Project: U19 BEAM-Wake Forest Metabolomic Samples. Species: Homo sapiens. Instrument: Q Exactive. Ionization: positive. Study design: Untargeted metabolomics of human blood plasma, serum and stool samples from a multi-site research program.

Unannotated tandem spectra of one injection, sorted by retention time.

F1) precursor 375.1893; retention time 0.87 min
# Mass|rel_int
70.065|7
84.044|4
84.081|7
86.097|6
100.076|5
101.060|5
110.060|4
116.071|5
122.082|4
125.060|3
126.092|4
128.071|5
130.087|3
132.077|8
236.153|3
285.156|3
329.170|4
375.188|100

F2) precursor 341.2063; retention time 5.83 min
# Mass|rel_int
105.034|9
163.075|15
341.206|100

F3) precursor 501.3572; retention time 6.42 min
# Mass|rel_int
81.070|15
89.060|14
91.029|6
91.888|9
109.101|9
122.024|7
123.117|9
173.058|9
362.403|7
428.444|8
430.053|8
430.297|7
440.025|7
501.354|100
